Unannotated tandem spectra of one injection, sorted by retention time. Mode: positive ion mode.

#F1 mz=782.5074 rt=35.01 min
| m/z | rel. int. |
|---|---|
| 219.1733 | 100 |
| 260.1632 | 52 |
| 184.0724 | 50 |
| 346.1747 | 32 |
| 303.1689 | 24 |

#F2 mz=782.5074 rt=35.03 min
| m/z | rel. int. |
|---|---|
| 564.3655 | 100 |
| 260.1796 | 41 |
| 346.1856 | 37 |
| 303.1850 | 9 |
| 184.0328 | 6 |
| 723.5765 | 5 |
| 219.1344 | 4 |
| 641.6577 | 3 |

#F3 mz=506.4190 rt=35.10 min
| m/z | rel. int. |
|---|---|
| 461.3538 | 100 |
| 155.1322 | 18 |
| 446.3098 | 12 |
| 489.4557 | 8 |
| 443.3439 | 8 |
| 376.3605 | 7 |
| 487.8574 | 6 |
| 409.2316 | 6 |
| 433.4246 | 5 |
| 470.5276 | 4 |
| 419.2012 | 4 |
| 141.0919 | 3 |
| 252.1017 | 3 |
| 392.6535 | 3 |
| 448.4770 | 3 |
| 406.6669 | 3 |

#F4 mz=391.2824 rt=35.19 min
| m/z | rel. int. |
|---|---|
| 148.9555 | 100 |
| 279.1079 | 95 |
| 113.1059 | 34 |
| 261.1127 | 21 |
| 166.9438 | 16 |
| 373.3804 | 6 |

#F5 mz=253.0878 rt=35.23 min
| m/z | rel. int. |
|---|---|
| 235.2795 | 100 |
| 211.0247 | 72 |
| 195.0776 | 63 |
| 217.1815 | 26 |
| 207.2100 | 12 |
| 193.1025 | 11 |
| 137.1335 | 6 |
| 197.1330 | 6 |
| 111.1061 | 6 |
| 236.1510 | 5 |
| 177.0704 | 5 |
| 225.1972 | 4 |
| 147.0993 | 4 |
| 151.1304 | 4 |
| 157.0363 | 4 |
| 210.1252 | 3 |
| 133.1283 | 3 |
| 178.9948 | 3 |
| 139.1445 | 3 |
| 169.1356 | 3 |

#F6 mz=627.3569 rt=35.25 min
| m/z | rel. int. |
|---|---|
| 341.2657 | 100 |
| 194.8972 | 26 |
| 609.3240 | 17 |
| 610.4721 | 7 |
| 269.1814 | 6 |
| 582.5198 | 6 |
| 569.1860 | 5 |
| 395.3140 | 4 |
| 564.4847 | 4 |
| 343.2448 | 4 |
| 203.1037 | 4 |

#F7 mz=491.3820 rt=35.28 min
| m/z | rel. int. |
|---|---|
| 446.3290 | 100 |
| 473.3960 | 47 |
| 431.3565 | 13 |
| 403.0771 | 12 |
| 474.3129 | 11 |
| 445.4714 | 9 |
| 463.4665 | 6 |
| 428.3395 | 5 |
| 455.3637 | 5 |
| 255.2285 | 5 |
| 433.4388 | 4 |
| 435.2686 | 4 |
| 374.0862 | 4 |
| 361.3067 | 4 |
| 434.4140 | 3 |
| 343.0960 | 3 |

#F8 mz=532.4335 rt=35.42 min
| m/z | rel. int. |
|---|---|
| 100.1118 | 100 |
| 431.2326 | 27 |
| 375.1705 | 25 |
| 487.2939 | 9 |

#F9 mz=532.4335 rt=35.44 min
| m/z | rel. int. |
|---|---|
| 487.2808 | 100 |
| 433.3106 | 69 |
| 431.2037 | 31 |
| 515.3360 | 22 |
| 514.4271 | 21 |
| 472.3796 | 6 |
| 469.3093 | 5 |
| 474.4226 | 5 |
| 432.2502 | 4 |
| 451.4250 | 4 |
| 458.4395 | 4 |
| 456.2277 | 3 |

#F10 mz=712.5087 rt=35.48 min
| m/z | rel. int. |
|---|---|
| 576.6763 | 100 |
| 694.4788 | 89 |
| 631.6498 | 65 |
| 625.3945 | 65 |
| 571.5844 | 59 |
| 614.6142 | 58 |
| 649.6243 | 57 |
| 210.9794 | 52 |
| 588.5791 | 46 |
| 449.4117 | 46 |
| 695.5322 | 41 |
| 628.1367 | 32 |
| 263.2463 | 30 |
| 375.2949 | 28 |
| 654.4951 | 27 |
| 667.5374 | 24 |
| 376.3223 | 23 |
| 393.3897 | 22 |
| 341.4205 | 21 |
| 413.4156 | 21 |
| 193.0920 | 20 |
| 185.1883 | 20 |

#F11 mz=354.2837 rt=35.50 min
| m/z | rel. int. |
|---|---|
| 103.0860 | 100 |
| 175.0677 | 71 |
| 337.2492 | 35 |
| 309.2280 | 3 |

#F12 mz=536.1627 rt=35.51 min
| m/z | rel. int. |
|---|---|
| 299.0605 | 100 |
| 281.0500 | 73 |
| 149.0442 | 54 |
| 415.0349 | 43 |
| 344.9748 | 23 |
| 359.0272 | 17 |
| 167.0546 | 14 |
| 221.0833 | 11 |
| 223.0625 | 10 |
| 341.0164 | 9 |
| 239.0937 | 6 |
| 326.9647 | 5 |
| 225.0413 | 4 |
| 147.0649 | 3 |

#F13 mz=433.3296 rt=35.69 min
| m/z | rel. int. |
|---|---|
| 289.0407 | 100 |
| 275.0371 | 94 |
| 141.0421 | 61 |
| 127.0567 | 56 |
| 85.1055 | 29 |
| 307.1385 | 25 |
| 293.0928 | 24 |
| 99.0529 | 15 |
| 148.9669 | 9 |
| 275.7201 | 3 |
| 320.8021 | 3 |

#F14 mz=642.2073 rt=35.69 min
| m/z | rel. int. |
|---|---|
| 355.0679 | 100 |
| 237.0779 | 48 |
| 285.0082 | 40 |
| 299.0595 | 26 |
| 359.0264 | 22 |
| 223.0630 | 17 |
| 281.0515 | 16 |
| 341.0156 | 13 |
| 149.0445 | 8 |
| 429.0901 | 6 |
| 225.0432 | 4 |
| 238.7330 | 4 |
| 283.8971 | 4 |
| 133.1470 | 4 |
| 308.8076 | 4 |
| 557.3519 | 4 |
| 573.5340 | 4 |
| 255.0422 | 4 |
| 263.8397 | 4 |
| 107.0818 | 4 |

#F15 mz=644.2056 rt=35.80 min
| m/z | rel. int. |
|---|---|
| 595.1603 | 100 |
| 373.0762 | 36 |
| 357.0326 | 27 |
| 371.0507 | 18 |
| 447.0969 | 18 |
| 355.0220 | 17 |
| 609.1873 | 15 |
| 372.0740 | 15 |
| 594.3787 | 12 |
| 223.0688 | 10 |
| 356.1425 | 9 |
| 446.2792 | 6 |
| 579.1301 | 6 |
| 445.0867 | 6 |
| 224.9511 | 5 |

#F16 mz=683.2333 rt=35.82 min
| m/z | rel. int. |
|---|---|
| 638.3605 | 100 |
| 665.4923 | 80 |
| 637.4815 | 49 |
| 498.4189 | 48 |
| 664.5717 | 46 |
| 625.3287 | 38 |
| 622.8371 | 35 |
| 624.6176 | 30 |
| 601.5764 | 26 |
| 620.4185 | 26 |
| 595.4310 | 26 |
| 585.5683 | 25 |
| 497.6535 | 21 |
| 623.5765 | 20 |
| 567.4332 | 20 |
| 619.5147 | 18 |
| 596.7890 | 17 |
| 559.3289 | 16 |
| 606.6541 | 16 |
| 666.4303 | 15 |
| 584.7658 | 15 |
| 605.4355 | 15 |

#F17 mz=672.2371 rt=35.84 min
| m/z | rel. int. |
|---|---|
| 595.0554 | 100 |
| 357.0229 | 59 |
| 373.0461 | 46 |
| 355.0366 | 35 |
| 447.0930 | 31 |
| 371.0775 | 30 |
| 609.1672 | 23 |
| 372.0688 | 20 |
| 356.0851 | 19 |
| 222.9849 | 12 |
| 579.2318 | 12 |
| 445.1385 | 11 |
| 446.1059 | 9 |
| 225.0278 | 5 |
| 431.0907 | 5 |
| 207.0613 | 3 |
| 593.4015 | 3 |

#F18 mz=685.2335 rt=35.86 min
| m/z | rel. int. |
|---|---|
| 430.0729 | 100 |
| 429.0533 | 49 |
| 629.3496 | 37 |
| 667.5366 | 16 |
| 355.1213 | 15 |
| 356.0786 | 12 |
| 340.9987 | 10 |
| 341.9666 | 10 |
| 625.5571 | 9 |
| 587.6774 | 9 |
| 639.6157 | 4 |
| 555.4056 | 4 |
| 666.4125 | 4 |
| 668.6514 | 4 |
| 627.5866 | 3 |
| 446.2784 | 3 |
| 415.1586 | 3 |
| 417.3039 | 3 |
| 586.5051 | 3 |

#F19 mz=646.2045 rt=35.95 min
| m/z | rel. int. |
|---|---|
| 597.0906 | 100 |
| 373.1167 | 24 |
| 357.0762 | 22 |
| 611.2385 | 18 |
| 375.1338 | 17 |
| 449.1425 | 16 |
| 359.0856 | 15 |
| 374.1077 | 12 |
| 447.1737 | 11 |
| 358.0466 | 11 |
| 448.2261 | 8 |
| 372.1015 | 7 |
| 225.0132 | 6 |
| 581.1599 | 6 |
| 356.0898 | 6 |
| 371.0907 | 5 |
| 595.6176 | 5 |
| 355.1350 | 4 |
| 627.7256 | 3 |
| 628.6174 | 3 |
| 597.9050 | 3 |

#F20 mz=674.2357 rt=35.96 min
| m/z | rel. int. |
|---|---|
| 597.0052 | 100 |
| 357.0491 | 48 |
| 373.0506 | 35 |
| 375.0414 | 29 |
| 359.0651 | 28 |
| 611.2501 | 25 |
| 358.0174 | 23 |
| 449.1930 | 22 |
| 374.1170 | 20 |
| 656.6028 | 16 |
| 356.0646 | 15 |
| 447.2220 | 14 |
| 372.0871 | 13 |
| 448.2070 | 12 |
| 657.5494 | 11 |
| 581.2769 | 9 |
| 225.0531 | 8 |
| 355.1620 | 7 |
| 371.1466 | 7 |
| 222.9605 | 6 |
| 655.7825 | 5 |
| 595.6373 | 5 |

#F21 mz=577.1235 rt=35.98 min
| m/z | rel. int. |
|---|---|
| 559.5354 | 100 |
| 355.0457 | 64 |
| 560.5623 | 36 |
| 239.2039 | 30 |
| 220.9701 | 29 |
| 558.5840 | 26 |
| 265.1983 | 23 |
| 415.1354 | 19 |
| 517.4020 | 15 |
| 532.2990 | 14 |
| 281.0865 | 13 |
| 489.2413 | 13 |
| 459.3710 | 12 |
| 237.2489 | 9 |
| 529.4937 | 8 |
| 137.0566 | 7 |
| 447.3203 | 7 |
| 519.3272 | 7 |
| 549.5419 | 7 |
| 479.5291 | 7 |
| 514.4434 | 7 |
| 253.1987 | 7 |

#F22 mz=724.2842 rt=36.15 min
| m/z | rel. int. |
|---|---|
| 706.6721 | 100 |
| 364.3202 | 92 |
| 583.5447 | 60 |
| 705.7285 | 44 |
| 365.2684 | 42 |
| 626.5812 | 38 |
| 664.4602 | 34 |
| 539.4334 | 31 |
| 707.5353 | 29 |
| 581.6443 | 28 |
| 361.3281 | 25 |
| 637.6091 | 24 |
| 648.5659 | 22 |
| 552.2766 | 22 |
| 625.4730 | 21 |
| 661.6108 | 20 |
| 681.5348 | 19 |
| 360.4464 | 19 |
| 643.6051 | 18 |
| 635.5914 | 17 |
| 679.6813 | 16 |
| 362.2812 | 15 |

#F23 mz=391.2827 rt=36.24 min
| m/z | rel. int. |
|---|---|
| 279.0889 | 100 |
| 148.9368 | 97 |
| 113.0219 | 35 |
| 166.9451 | 22 |
| 261.0895 | 22 |
| 71.0585 | 13 |
| 373.2651 | 10 |

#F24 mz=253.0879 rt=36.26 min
| m/z | rel. int. |
|---|---|
| 235.1928 | 100 |
| 211.0139 | 68 |
| 195.0282 | 58 |
| 217.1510 | 26 |
| 193.0510 | 22 |
| 207.2402 | 13 |
| 197.2030 | 9 |
| 236.0937 | 8 |
| 147.0782 | 5 |
| 153.1670 | 5 |
| 177.0943 | 4 |
| 209.1498 | 4 |
| 141.0864 | 4 |
| 125.1127 | 4 |
| 151.0816 | 4 |
| 169.0332 | 3 |

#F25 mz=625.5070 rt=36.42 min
| m/z | rel. int. |
|---|---|
| 314.2317 | 100 |
| 313.2334 | 79 |
| 607.5306 | 33 |
| 315.3482 | 33 |
| 369.2832 | 27 |
| 387.2999 | 26 |
| 569.4698 | 24 |
| 240.2682 | 23 |
| 368.3322 | 23 |
| 169.0551 | 22 |
| 608.3940 | 21 |
| 440.4727 | 20 |
| 367.3146 | 20 |
| 339.1942 | 19 |
| 171.0950 | 18 |
| 157.1384 | 15 |
| 145.0934 | 15 |
| 159.1431 | 14 |
| 225.1750 | 14 |
| 562.4888 | 13 |
| 567.5230 | 13 |
| 568.5095 | 13 |

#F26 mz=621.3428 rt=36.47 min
| m/z | rel. int. |
|---|---|
| 415.1912 | 100 |
| 565.3016 | 39 |
| 239.0297 | 19 |
| 224.9954 | 18 |
| 337.1807 | 15 |
| 229.0554 | 11 |
| 509.1995 | 7 |
| 416.1982 | 6 |
| 161.0469 | 5 |
| 281.0919 | 5 |
| 351.2398 | 4 |
| 433.2466 | 4 |
| 335.1766 | 3 |
| 271.1677 | 3 |
| 295.1460 | 3 |

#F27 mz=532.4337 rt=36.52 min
| m/z | rel. int. |
|---|---|
| 375.1704 | 100 |
| 100.1118 | 92 |
| 431.2331 | 23 |
| 319.1085 | 17 |
| 121.0642 | 5 |
| 95.0874 | 5 |
| 363.1161 | 4 |
| 180.9259 | 4 |
| 99.1388 | 4 |
| 455.3011 | 4 |
| 120.8529 | 4 |
| 326.9617 | 4 |
| 431.9024 | 4 |
| 93.1034 | 4 |
| 252.0294 | 4 |
| 302.7676 | 4 |

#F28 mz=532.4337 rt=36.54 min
| m/z | rel. int. |
|---|---|
| 487.3057 | 100 |
| 433.3120 | 54 |
| 431.1645 | 30 |
| 515.3769 | 23 |
| 514.4868 | 20 |
| 469.3560 | 10 |
| 451.3348 | 9 |
| 472.4782 | 7 |
| 488.6595 | 7 |
| 474.2195 | 4 |
| 402.3507 | 4 |
| 432.4485 | 4 |
| 487.9706 | 4 |
| 486.2867 | 3 |
| 305.9399 | 3 |

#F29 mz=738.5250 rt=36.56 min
| m/z | rel. int. |
|---|---|
| 597.4969 | 100 |
| 375.1939 | 71 |
| 720.5800 | 60 |
| 675.5897 | 25 |
| 657.5494 | 18 |
| 364.2810 | 15 |
| 693.5731 | 14 |
| 198.8401 | 13 |
| 721.5885 | 13 |
| 639.4203 | 11 |
| 553.5056 | 10 |
| 585.5018 | 9 |
| 264.1293 | 8 |
| 678.4183 | 8 |
| 662.5720 | 7 |
| 680.5800 | 7 |
| 566.5084 | 7 |
| 338.3157 | 6 |
| 584.3952 | 6 |
| 695.5237 | 6 |
| 376.0643 | 6 |
| 374.2608 | 5 |

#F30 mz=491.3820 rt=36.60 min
| m/z | rel. int. |
|---|---|
| 446.3586 | 100 |
| 473.3512 | 11 |
| 445.4302 | 11 |
| 474.4319 | 3 |

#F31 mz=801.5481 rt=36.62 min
| m/z | rel. int. |
|---|---|
| 219.1180 | 100 |
| 784.5269 | 29 |
| 783.7654 | 11 |
| 728.4557 | 7 |
| 203.0926 | 7 |
| 560.1208 | 3 |

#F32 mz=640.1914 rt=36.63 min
| m/z | rel. int. |
|---|---|
| 297.0127 | 100 |
| 281.0000 | 100 |
| 583.2485 | 93 |
| 595.2397 | 72 |
| 354.9929 | 50 |
| 298.9159 | 35 |
| 622.4424 | 27 |
| 621.7769 | 24 |
| 372.9902 | 20 |
| 371.0902 | 19 |
| 594.5573 | 18 |
| 584.2106 | 17 |
| 455.2311 | 17 |
| 582.2839 | 15 |
| 576.8489 | 13 |
| 577.6473 | 8 |
| 593.7679 | 7 |
| 369.2576 | 6 |
| 562.2463 | 5 |
| 441.4505 | 5 |
| 581.4213 | 5 |
| 559.5333 | 5 |

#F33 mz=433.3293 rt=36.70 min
| m/z | rel. int. |
|---|---|
| 289.0294 | 100 |
| 275.0706 | 98 |
| 141.0632 | 54 |
| 127.0547 | 49 |
| 85.1054 | 25 |
| 148.9299 | 15 |
| 307.1572 | 15 |
| 99.0876 | 14 |
| 293.1302 | 12 |
| 289.7072 | 4 |
| 320.8650 | 3 |
| 322.8358 | 3 |

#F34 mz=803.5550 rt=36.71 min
| m/z | rel. int. |
|---|---|
| 219.1731 | 100 |
| 184.0720 | 84 |
| 220.1765 | 65 |
| 221.1798 | 15 |
| 185.0760 | 10 |
| 715.2212 | 6 |
| 191.0349 | 6 |
| 296.3512 | 6 |
| 653.6075 | 6 |
| 166.9971 | 5 |
| 606.4545 | 5 |
| 356.3535 | 5 |
| 588.5997 | 5 |
| 677.0469 | 5 |
| 162.0732 | 5 |
| 443.7527 | 5 |
| 246.1443 | 5 |
| 548.1219 | 5 |
| 587.2606 | 5 |
| 91.0614 | 5 |
| 231.1749 | 5 |

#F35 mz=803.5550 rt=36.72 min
| m/z | rel. int. |
|---|---|
| 219.0841 | 100 |
| 220.0963 | 81 |
| 786.5623 | 51 |
| 785.9557 | 36 |
| 221.1063 | 22 |
| 730.4558 | 15 |
| 618.5664 | 8 |
| 203.0506 | 7 |
| 729.3234 | 6 |
| 204.1313 | 5 |
| 784.5858 | 4 |
| 754.5187 | 4 |
| 561.2436 | 4 |
| 562.3325 | 3 |
| 673.7289 | 3 |

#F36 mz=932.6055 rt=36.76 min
| m/z | rel. int. |
|---|---|
| 672.5469 | 100 |
| 627.5680 | 68 |
| 914.8351 | 35 |
| 625.5900 | 22 |
| 650.6055 | 18 |
| 887.7782 | 17 |
| 874.7555 | 15 |
| 870.5914 | 15 |
| 871.4774 | 14 |
| 896.4866 | 14 |
| 845.5070 | 14 |
| 282.9449 | 11 |
| 626.5962 | 11 |
| 671.8141 | 10 |
| 833.6246 | 10 |
| 747.6367 | 9 |
| 286.9602 | 9 |
| 660.4264 | 8 |
| 847.5815 | 8 |
| 729.5569 | 8 |
| 814.2643 | 8 |
| 869.8011 | 7 |

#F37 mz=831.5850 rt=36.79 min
| m/z | rel. int. |
|---|---|
| 219.1084 | 100 |
| 220.1237 | 69 |
| 221.1417 | 14 |
| 646.7363 | 9 |
| 203.1578 | 8 |
| 204.1564 | 7 |
| 813.8215 | 7 |
| 771.6464 | 6 |
| 637.4507 | 6 |
| 786.5771 | 6 |
| 812.8510 | 4 |
| 729.6423 | 4 |
| 283.0781 | 4 |
| 743.6152 | 4 |
| 184.0594 | 4 |
| 505.2684 | 4 |
| 549.4719 | 3 |
| 571.5269 | 3 |

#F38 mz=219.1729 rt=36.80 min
| m/z | rel. int. |
|---|---|
| 201.0886 | 100 |
| 203.1764 | 92 |
| 163.0538 | 84 |
| 145.0830 | 49 |
| 158.9469 | 44 |
| 202.0568 | 28 |
| 149.1183 | 27 |
| 123.1189 | 20 |
| 177.1235 | 19 |
| 161.0837 | 18 |
| 177.9178 | 18 |
| 174.2191 | 13 |
| 135.1406 | 12 |
| 191.2309 | 11 |
| 203.8358 | 7 |
| 160.0357 | 6 |
| 175.1865 | 5 |
| 107.0161 | 5 |
| 119.0291 | 4 |

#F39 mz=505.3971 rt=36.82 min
| m/z | rel. int. |
|---|---|
| 487.5087 | 100 |
| 460.3276 | 60 |
| 488.4456 | 46 |
| 283.1204 | 16 |
| 497.4955 | 13 |
| 469.4032 | 12 |
| 489.2690 | 11 |
| 445.7040 | 11 |
| 459.2867 | 10 |
| 477.4709 | 10 |
| 447.2273 | 10 |
| 431.5231 | 10 |
| 281.1077 | 9 |
| 282.0956 | 9 |
| 442.2104 | 8 |
| 415.1461 | 7 |
| 165.1993 | 7 |
| 195.1205 | 7 |
| 417.2239 | 6 |
| 321.2116 | 6 |
| 267.3252 | 6 |
| 351.4077 | 5 |

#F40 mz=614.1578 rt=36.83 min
| m/z | rel. int. |
|---|---|
| 597.4147 | 100 |
| 596.7468 | 47 |
| 357.1105 | 40 |
| 299.0752 | 24 |
| 283.0683 | 23 |
| 297.0524 | 19 |
| 281.0455 | 18 |
| 359.0967 | 17 |
| 358.1385 | 15 |
| 595.5277 | 14 |
| 551.4889 | 12 |
| 298.1597 | 10 |
| 373.1656 | 8 |
| 550.5488 | 7 |
| 282.0023 | 7 |
| 533.4551 | 6 |
| 375.2185 | 6 |
| 301.1467 | 6 |
| 569.4683 | 5 |
| 532.4661 | 5 |
| 511.3669 | 5 |
| 356.1516 | 5 |

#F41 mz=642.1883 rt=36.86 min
| m/z | rel. int. |
|---|---|
| 593.1548 | 100 |
| 371.0976 | 72 |
| 355.0404 | 57 |
| 597.2144 | 42 |
| 297.1353 | 35 |
| 299.0407 | 33 |
| 281.0063 | 30 |
| 283.0644 | 28 |
| 445.1718 | 25 |
| 282.1110 | 22 |
| 623.5699 | 21 |
| 579.4960 | 20 |
| 357.0818 | 19 |
| 607.2188 | 19 |
| 625.5565 | 17 |
| 223.0331 | 16 |
| 577.4528 | 15 |
| 596.4499 | 15 |
| 356.0128 | 11 |
| 624.6505 | 11 |
| 298.1523 | 10 |
| 456.5258 | 8 |

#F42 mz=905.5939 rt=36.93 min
| m/z | rel. int. |
|---|---|
| 600.5461 | 100 |
| 599.5201 | 23 |
| 645.5487 | 21 |
| 601.1953 | 4 |
| 286.9425 | 4 |
| 765.5796 | 4 |
| 283.0362 | 4 |

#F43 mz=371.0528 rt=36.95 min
| m/z | rel. int. |
|---|---|
| 355.0758 | 100 |
| 328.9566 | 65 |
| 194.9748 | 16 |
| 353.0728 | 14 |
| 259.1176 | 13 |
| 294.9623 | 6 |
| 310.9193 | 6 |
| 128.9627 | 5 |
| 241.1646 | 5 |
| 146.9821 | 4 |
| 354.4334 | 4 |

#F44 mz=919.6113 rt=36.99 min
| m/z | rel. int. |
|---|---|
| 919.6194 | 100 |
| 901.6200 | 40 |
| 859.7115 | 34 |
| 648.4556 | 32 |
| 845.3676 | 31 |
| 757.5576 | 28 |
| 663.4226 | 24 |
| 302.9826 | 21 |
| 687.4751 | 19 |
| 655.6282 | 19 |
| 773.6571 | 18 |
| 592.2507 | 18 |
| 681.2278 | 16 |
| 659.5911 | 16 |
| 647.1134 | 15 |
| 705.5592 | 13 |
| 607.3860 | 12 |
| 727.6450 | 12 |
| 832.6005 | 12 |
| 902.5361 | 11 |
| 869.5518 | 11 |
| 286.9983 | 11 |

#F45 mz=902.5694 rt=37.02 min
| m/z | rel. int. |
|---|---|
| 286.9888 | 100 |
| 184.0719 | 17 |
| 620.4996 | 7 |
| 485.2067 | 7 |
| 305.0013 | 6 |
| 872.3934 | 6 |
| 817.4818 | 6 |
| 588.0940 | 6 |
| 674.3663 | 6 |
| 728.1130 | 5 |
| 196.1716 | 5 |
| 156.0405 | 5 |
| 289.7261 | 4 |
| 206.7727 | 4 |
| 183.2148 | 4 |
| 176.0095 | 4 |

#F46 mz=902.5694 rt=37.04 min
| m/z | rel. int. |
|---|---|
| 286.9504 | 100 |
| 842.5393 | 16 |
| 884.7284 | 11 |
| 815.6919 | 10 |
| 647.3117 | 7 |
| 639.6207 | 7 |
| 470.5514 | 7 |
| 717.7814 | 6 |
| 455.3881 | 6 |
| 885.6418 | 5 |
| 661.5155 | 4 |
| 469.3372 | 4 |
| 485.3187 | 4 |
| 844.5957 | 3 |
| 642.5736 | 3 |

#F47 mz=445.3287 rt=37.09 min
| m/z | rel. int. |
|---|---|
| 429.0970 | 100 |
| 139.0618 | 39 |
| 289.0887 | 32 |
| 307.1646 | 25 |
| 287.0441 | 22 |
| 141.0907 | 20 |
| 305.1918 | 7 |
| 99.1009 | 5 |
| 341.1044 | 4 |
| 427.4707 | 4 |
| 148.9926 | 3 |
| 382.2957 | 3 |

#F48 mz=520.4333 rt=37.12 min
| m/z | rel. int. |
|---|---|
| 503.3434 | 100 |
| 475.3770 | 82 |
| 502.4697 | 63 |
| 504.1943 | 30 |
| 457.3369 | 25 |
| 512.0904 | 12 |
| 439.2977 | 11 |
| 470.1497 | 11 |
| 226.2868 | 11 |
| 282.1287 | 10 |
| 390.3807 | 10 |
| 447.4756 | 10 |
| 505.1480 | 9 |
| 461.3759 | 8 |
| 462.4526 | 8 |
| 446.4676 | 8 |
| 423.4294 | 7 |
| 485.9348 | 7 |
| 420.4276 | 6 |
| 441.3063 | 6 |
| 245.1054 | 6 |
| 419.3245 | 6 |

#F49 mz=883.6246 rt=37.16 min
| m/z | rel. int. |
|---|---|
| 283.0176 | 100 |
| 284.0211 | 28 |
| 285.0219 | 22 |
| 623.4870 | 15 |
| 100.1115 | 15 |
| 313.2716 | 10 |
| 601.5056 | 9 |
| 184.0713 | 4 |
| 314.2762 | 4 |
| 622.4892 | 4 |
| 265.0065 | 4 |
| 796.4848 | 3 |

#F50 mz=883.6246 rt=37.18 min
| m/z | rel. int. |
|---|---|
| 623.5856 | 100 |
| 622.5416 | 22 |
| 621.5890 | 17 |
| 283.0401 | 15 |
| 601.5740 | 8 |
| 865.6599 | 8 |
| 624.5468 | 6 |
| 283.9789 | 4 |
| 796.6248 | 4 |
| 641.6521 | 4 |
| 823.6113 | 4 |
| 285.0826 | 3 |
| 797.5906 | 3 |
| 367.2697 | 3 |

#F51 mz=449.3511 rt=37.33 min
| m/z | rel. int. |
|---|---|
| 309.2579 | 100 |
| 141.0598 | 81 |
| 308.1765 | 70 |
| 142.0406 | 61 |
| 291.1185 | 54 |
| 290.1518 | 44 |
| 431.3123 | 34 |
| 85.1214 | 30 |
| 307.2541 | 28 |
| 289.0823 | 28 |
| 99.0977 | 19 |
| 313.3384 | 18 |
| 143.0383 | 18 |
| 393.1946 | 9 |
| 148.9961 | 7 |
| 433.1079 | 7 |
| 404.3672 | 6 |
| 167.0330 | 6 |
| 150.0677 | 6 |
| 403.7542 | 5 |
| 168.0233 | 5 |
| 432.3111 | 5 |

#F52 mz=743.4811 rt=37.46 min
| m/z | rel. int. |
|---|---|
| 571.4803 | 100 |
| 194.8925 | 95 |
| 549.5319 | 77 |
| 589.5043 | 7 |
| 525.2431 | 5 |
| 487.3349 | 5 |
| 725.5339 | 4 |
| 572.2175 | 3 |

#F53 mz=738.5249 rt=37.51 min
| m/z | rel. int. |
|---|---|
| 720.6603 | 100 |
| 738.5178 | 86 |
| 566.5968 | 73 |
| 693.5870 | 59 |
| 721.5969 | 54 |
| 597.6844 | 53 |
| 602.6272 | 51 |
| 375.4315 | 51 |
| 675.9283 | 45 |
| 640.5292 | 34 |
| 678.4637 | 31 |
| 553.5319 | 27 |
| 564.6249 | 25 |
| 614.8267 | 22 |
| 154.9640 | 20 |
| 310.2941 | 19 |
| 455.2795 | 19 |
| 267.2934 | 19 |
| 499.4136 | 18 |
| 584.6669 | 17 |
| 637.4268 | 17 |
| 364.2837 | 17 |

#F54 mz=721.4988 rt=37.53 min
| m/z | rel. int. |
|---|---|
| 595.4432 | 100 |
| 703.5439 | 70 |
| 183.9630 | 69 |
| 549.4646 | 29 |
| 623.6592 | 27 |
| 663.8091 | 26 |
| 536.4500 | 24 |
| 185.0926 | 22 |
| 661.6719 | 22 |
| 704.5916 | 20 |
| 647.5492 | 20 |
| 578.6334 | 19 |
| 597.6237 | 16 |
| 415.2455 | 12 |
| 676.7748 | 11 |
| 673.2708 | 10 |
| 624.5555 | 9 |
| 493.3526 | 9 |
| 437.4273 | 9 |
| 295.2031 | 9 |
| 577.6948 | 9 |
| 547.5052 | 9 |

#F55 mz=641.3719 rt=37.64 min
| m/z | rel. int. |
|---|---|
| 194.9565 | 100 |
| 623.5225 | 14 |
| 578.5353 | 13 |
| 596.3741 | 10 |
| 595.5633 | 8 |
| 282.0848 | 8 |
| 281.0948 | 8 |
| 297.0206 | 7 |
| 298.0990 | 7 |
| 356.1566 | 6 |
| 456.4707 | 6 |
| 624.3451 | 5 |
| 583.4117 | 5 |
| 622.5162 | 4 |
| 585.3039 | 3 |
| 581.5443 | 3 |
| 565.3889 | 3 |
| 567.4819 | 3 |

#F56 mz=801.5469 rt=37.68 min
| m/z | rel. int. |
|---|---|
| 219.1067 | 100 |
| 784.5532 | 30 |
| 783.7806 | 19 |
| 728.4313 | 10 |
| 203.1031 | 7 |
| 184.0907 | 5 |
| 782.9542 | 4 |
| 560.3462 | 4 |
| 616.5559 | 4 |

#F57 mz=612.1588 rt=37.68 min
| m/z | rel. int. |
|---|---|
| 299.0604 | 100 |
| 355.0680 | 78 |
| 281.0500 | 71 |
| 285.0082 | 61 |
| 225.0418 | 47 |
| 223.0624 | 45 |
| 149.0440 | 18 |
| 287.0052 | 17 |
| 221.0834 | 13 |
| 357.0656 | 12 |
| 266.9972 | 10 |
| 239.0935 | 9 |
| 402.9799 | 7 |
| 286.0092 | 7 |
| 356.0677 | 6 |
| 301.0591 | 5 |
| 300.0602 | 5 |
| 420.9937 | 5 |
| 151.0415 | 4 |
| 283.0261 | 4 |
| 283.0466 | 3 |
| 167.0546 | 3 |

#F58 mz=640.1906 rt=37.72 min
| m/z | rel. int. |
|---|---|
| 595.3574 | 100 |
| 281.0205 | 92 |
| 297.1411 | 67 |
| 583.3767 | 57 |
| 455.3786 | 51 |
| 577.5697 | 48 |
| 594.6931 | 44 |
| 622.7629 | 44 |
| 576.6458 | 36 |
| 621.8615 | 34 |
| 355.0897 | 33 |
| 454.5081 | 24 |
| 298.9370 | 20 |
| 371.2104 | 20 |
| 623.6305 | 17 |
| 629.6307 | 15 |
| 255.2069 | 15 |
| 517.4241 | 14 |
| 353.3971 | 14 |
| 605.3073 | 14 |
| 383.3567 | 13 |
| 341.4162 | 13 |

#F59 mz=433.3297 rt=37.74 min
| m/z | rel. int. |
|---|---|
| 275.1285 | 100 |
| 289.1230 | 86 |
| 149.0161 | 50 |
| 141.0916 | 50 |
| 127.0928 | 29 |
| 307.2111 | 17 |
| 293.1837 | 13 |
| 99.1278 | 11 |
| 320.9513 | 8 |
| 322.9475 | 6 |
| 415.4519 | 3 |

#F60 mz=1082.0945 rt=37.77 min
| m/z | rel. int. |
|---|---|
| 1065.1205 | 100 |
| 601.0916 | 60 |
| 573.1519 | 23 |
| 1063.7980 | 10 |
| 1045.4918 | 4 |
| 997.8246 | 3 |

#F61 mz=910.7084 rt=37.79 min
| m/z | rel. int. |
|---|---|
| 650.4789 | 100 |
| 892.6122 | 56 |
| 648.6350 | 42 |
| 725.7219 | 32 |
| 283.0334 | 32 |
| 649.6235 | 32 |
| 850.8071 | 19 |
| 285.0731 | 18 |
| 765.6384 | 17 |
| 628.4923 | 17 |
| 284.1463 | 16 |
| 431.1764 | 16 |
| 852.8773 | 14 |
| 823.8334 | 13 |
| 875.5774 | 10 |
| 821.5148 | 10 |
| 857.8093 | 8 |
| 791.6282 | 8 |
| 724.6062 | 8 |
| 756.8124 | 7 |
| 878.7373 | 7 |
| 532.0054 | 7 |

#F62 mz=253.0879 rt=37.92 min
| m/z | rel. int. |
|---|---|
| 235.1455 | 100 |
| 210.9662 | 67 |
| 195.0349 | 62 |
| 207.1973 | 23 |
| 217.1750 | 17 |
| 193.0133 | 14 |
| 169.0767 | 10 |
| 197.1659 | 8 |
| 211.8240 | 7 |
| 137.0663 | 5 |
| 225.2562 | 5 |
| 151.0648 | 4 |
| 123.0968 | 4 |
| 165.1144 | 4 |
| 177.2293 | 4 |
| 179.1532 | 3 |
| 236.0003 | 3 |
| 113.0369 | 3 |
| 161.1518 | 3 |

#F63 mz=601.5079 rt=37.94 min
| m/z | rel. int. |
|---|---|
| 314.2401 | 100 |
| 315.2524 | 56 |
| 313.2562 | 50 |
| 270.2231 | 8 |
| 319.2425 | 6 |
| 583.5089 | 6 |
| 265.2690 | 6 |
| 263.2111 | 5 |
| 271.2892 | 5 |
| 269.2754 | 5 |
| 203.1919 | 4 |
| 204.1631 | 4 |

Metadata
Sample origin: Mus musculus
Mass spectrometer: LTQ Orbitrap Velos Pro
Time: 2 days
Material: lung
Method: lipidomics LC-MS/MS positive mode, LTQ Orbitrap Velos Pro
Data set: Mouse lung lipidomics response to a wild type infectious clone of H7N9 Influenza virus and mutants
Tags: omics, lipidomics, H7N9
